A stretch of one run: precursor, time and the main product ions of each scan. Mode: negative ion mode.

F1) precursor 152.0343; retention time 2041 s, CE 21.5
(108.0442, 5)
(122.0365, 4)
(152.0342, 100)

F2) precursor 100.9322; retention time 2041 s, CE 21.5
(57.0330, 2)
(100.9322, 100)

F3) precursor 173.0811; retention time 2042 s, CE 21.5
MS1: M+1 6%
(59.0123, 11)
(71.0364, 5)
(71.0406, 10)
(78.9531, 6)
(111.0803, 54)
(112.9842, 12)
(127.1117, 3)
(129.0912, 5)
(156.8939, 8)
(173.0811, 100)

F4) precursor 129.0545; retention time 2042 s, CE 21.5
(61.9867, 41)
(85.0280, 100)
(94.9189, 18)
(99.9245, 24)
(101.0230, 35)
(109.1154, 16)
(129.0542, 28)

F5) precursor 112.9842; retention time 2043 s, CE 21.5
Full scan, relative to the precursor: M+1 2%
(68.9942, 100)
(112.9842, 10)

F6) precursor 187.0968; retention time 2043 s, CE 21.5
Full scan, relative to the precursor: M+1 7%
(99.9243, 5)
(115.9193, 3)
(125.0958, 48)
(126.0990, 3)
(142.8969, 11)
(143.8979, 15)
(158.8920, 17)
(159.8927, 26)
(169.0857, 2)
(187.0968, 100)

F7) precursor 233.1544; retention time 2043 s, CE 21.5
(112.9842, 9)
(138.9988, 31)
(157.8841, 6)
(158.8841, 4)
(158.8930, 4)
(159.8929, 9)
(188.9418, 6)
(200.9394, 24)
(201.9401, 22)
(233.1523, 100)

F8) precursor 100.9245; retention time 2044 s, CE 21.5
(57.0328, 4)
(100.9245, 100)

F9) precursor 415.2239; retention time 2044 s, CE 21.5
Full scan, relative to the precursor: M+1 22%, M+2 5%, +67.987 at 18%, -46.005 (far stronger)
(112.9833, 49)
(144.9217, 47)
(161.0610, 35)
(212.9103, 100)
(213.9110, 79)
(240.9237, 35)
(242.9142, 37)
(381.8927, 36)

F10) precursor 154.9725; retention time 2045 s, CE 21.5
(58.9900, 11)
(60.9856, 27)
(68.9942, 18)
(101.0370, 2)
(111.0435, 2)
(111.0803, 3)
(112.9842, 100)

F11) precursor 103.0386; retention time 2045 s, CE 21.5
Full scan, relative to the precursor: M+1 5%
(57.0331, 100)
(59.0486, 21)
(61.0174, 5)
(100.9243, 6)
(103.0388, 27)

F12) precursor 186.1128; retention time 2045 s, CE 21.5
(97.0639, 2)
(112.9843, 3)
(115.9194, 2)
(125.0959, 64)
(142.0944, 2)
(142.8968, 18)
(158.8919, 22)
(167.2060, 2)
(169.0859, 5)
(186.1127, 100)

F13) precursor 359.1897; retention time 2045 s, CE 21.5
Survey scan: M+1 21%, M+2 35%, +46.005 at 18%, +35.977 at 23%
(69.0022, 100)
(69.0065, 81)
(90.9003, 6)
(91.0204, 7)
(112.9842, 24)
(119.1403, 6)
(233.1660, 30)
(295.1798, 11)

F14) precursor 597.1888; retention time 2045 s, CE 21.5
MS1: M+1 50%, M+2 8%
(91.0204, 2)
(100.9320, 19)
(112.9841, 15)
(115.9194, 41)
(158.9744, 100)
(268.7478, 2)
(352.8904, 2)

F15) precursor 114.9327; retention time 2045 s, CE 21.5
(52.9686, 4)
(59.8918, 4)
(68.9942, 93)
(71.0123, 8)
(71.0485, 5)
(71.0907, 14)
(97.9296, 8)
(99.9243, 38)
(114.9327, 100)

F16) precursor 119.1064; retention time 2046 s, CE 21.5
(52.9943, 29)
(61.9868, 87)
(100.9244, 100)
(101.9224, 71)

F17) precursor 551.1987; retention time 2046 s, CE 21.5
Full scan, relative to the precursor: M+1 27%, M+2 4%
(68.9942, 10)
(112.9842, 100)

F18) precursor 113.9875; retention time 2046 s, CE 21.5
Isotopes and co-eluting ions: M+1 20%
(57.0330, 5)
(59.0488, 6)
(68.9942, 100)
(69.9976, 88)
(97.9297, 2)
(113.9876, 15)

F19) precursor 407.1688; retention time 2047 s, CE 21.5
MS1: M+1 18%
(68.9942, 5)
(70.8954, 9)
(70.8996, 6)
(112.9842, 100)
(129.1417, 2)
(136.9067, 2)
(340.4103, 3)

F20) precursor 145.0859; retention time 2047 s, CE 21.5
(83.0486, 19)
(99.0801, 9)
(99.9242, 4)
(100.9322, 38)
(101.0593, 21)
(101.9325, 5)
(115.9194, 100)
(116.9195, 9)
(116.9272, 4)
(145.0856, 15)

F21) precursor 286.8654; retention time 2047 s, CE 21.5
(82.9190, 3)
(112.9842, 19)
(160.8878, 14)
(161.9193, 3)
(223.8348, 3)
(226.7977, 3)
(254.8753, 100)
(255.8768, 4)
(257.1627, 3)
(286.8658, 5)

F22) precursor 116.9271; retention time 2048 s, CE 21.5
(70.8792, 1)
(71.0487, 1)
(73.0279, 3)
(99.9243, 9)
(100.9244, 1)
(116.9271, 100)

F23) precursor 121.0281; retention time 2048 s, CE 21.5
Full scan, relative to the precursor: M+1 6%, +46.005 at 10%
(54.0428, 1)
(70.8918, 9)
(94.0283, 3)
(121.0281, 100)

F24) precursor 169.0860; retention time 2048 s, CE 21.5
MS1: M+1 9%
(69.0330, 3)
(71.0121, 2)
(71.0487, 8)
(83.0487, 3)
(97.0281, 2)
(97.0645, 4)
(123.0803, 4)
(125.0594, 7)
(125.0958, 100)
(169.0860, 37)

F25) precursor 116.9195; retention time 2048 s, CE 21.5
(70.9354, 6)
(73.0279, 27)
(99.9243, 100)
(100.9243, 8)

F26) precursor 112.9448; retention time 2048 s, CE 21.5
(59.0487, 2)
(68.9942, 100)

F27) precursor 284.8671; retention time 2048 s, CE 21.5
(112.9839, 9)
(158.8895, 11)
(252.8770, 100)
(284.8664, 3)

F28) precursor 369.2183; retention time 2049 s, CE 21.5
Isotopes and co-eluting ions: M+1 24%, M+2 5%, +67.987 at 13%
(112.9839, 4)
(113.1520, 4)
(134.1385, 4)
(138.9989, 7)
(232.9860, 36)
(233.1656, 68)
(276.9657, 4)
(280.9273, 5)
(295.1815, 100)

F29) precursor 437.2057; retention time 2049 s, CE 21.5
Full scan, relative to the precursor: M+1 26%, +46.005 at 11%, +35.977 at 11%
(68.9942, 9)
(112.9842, 100)

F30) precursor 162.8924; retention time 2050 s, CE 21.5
(71.0120, 1)
(95.8558, 1)
(118.9911, 4)
(119.0491, 5)
(142.8694, 1)
(162.8925, 100)

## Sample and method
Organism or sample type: Solanum lycopersicum
MS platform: Thermo Q Exactive Plus Orbitrap
Preparation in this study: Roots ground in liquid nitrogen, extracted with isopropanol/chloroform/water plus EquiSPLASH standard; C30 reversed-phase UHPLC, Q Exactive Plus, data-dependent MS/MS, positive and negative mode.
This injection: strain: Moneymaker; material: roots; method: C30 reversed phase, negative mode; treatment: hypoxia (48 h waterlogging); extract: isopropanol/chloroform/methanol lipid extraction
Title: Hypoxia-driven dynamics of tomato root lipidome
